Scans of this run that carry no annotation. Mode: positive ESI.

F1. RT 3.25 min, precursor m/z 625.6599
strong (>30%): 622.0257 623.0295
medium (5-30%): 477.9861 540.0035 541.0054 558.0161 624.0315
weak (<5%): 393.9690 475.9909

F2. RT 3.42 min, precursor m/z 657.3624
strong (>30%): 657.3618
weak (<5%): 84.0815 86.0975 129.1019

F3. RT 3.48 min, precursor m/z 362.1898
strong (>30%): 251.0795 359.6797 362.1898

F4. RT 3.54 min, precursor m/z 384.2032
strong (>30%): 384.2044
medium (5-30%): 89.0610 233.0654 251.0805 277.0917 381.1963 381.6948 382.1947

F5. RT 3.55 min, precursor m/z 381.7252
strong (>30%): 89.0601 218.0985 227.1073 233.0705 240.1088 251.0817 277.0939 321.1215 359.1800
medium (5-30%): 163.0283

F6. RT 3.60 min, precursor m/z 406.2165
strong (>30%): 406.2168
medium (5-30%): 89.0605 133.0866 251.0801 403.2068 403.7058 404.2058
weak (<5%): 144.0769 174.0757 177.1118 207.0516 381.1966

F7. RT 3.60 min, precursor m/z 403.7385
strong (>30%): 89.0612 133.0854 144.0819 177.1159 207.0531 233.0708 240.1078 251.0773 277.0922 381.1982 382.1958

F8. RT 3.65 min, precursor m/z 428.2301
strong (>30%): 428.2289
medium (5-30%): 89.0610 425.2181 425.7202 426.2213
weak (<5%): 110.0700 133.0864 134.0858 144.0780 161.0626 174.0702 207.0450 233.0659 251.0798 262.1258 277.0973 403.2094 403.7070

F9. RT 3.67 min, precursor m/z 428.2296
strong (>30%): 428.2308
medium (5-30%): 133.0854 177.1141 425.2211 425.7195 426.2262

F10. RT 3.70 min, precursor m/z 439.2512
strong (>30%): 89.0607 133.0853 177.1118
medium (5-30%): 90.0642 102.0682 134.0889 144.0766 221.1402 435.2182

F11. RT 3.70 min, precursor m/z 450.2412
strong (>30%): 450.2408
medium (5-30%): 447.2332 447.7370
weak (<5%): 89.0600 133.0861 144.0765 161.0659 177.1111 183.0794 196.0858 205.0894 233.0707 240.1091 251.0793 277.0978 321.1196 347.1352 425.2225 425.7129 448.2388

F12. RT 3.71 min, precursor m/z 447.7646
strong (>30%): 89.0609 133.0871 134.0908 144.0761 161.0654 166.0882 177.1113 207.0545 218.0983 221.1395 227.1014 240.1103 251.0796 271.1226 277.0999 321.1237 347.1335 425.2231 425.7237

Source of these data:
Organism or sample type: Homo sapiens
Instrument: impact
Clinical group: inflammatory bowel disease
Material: intestinal biopsy
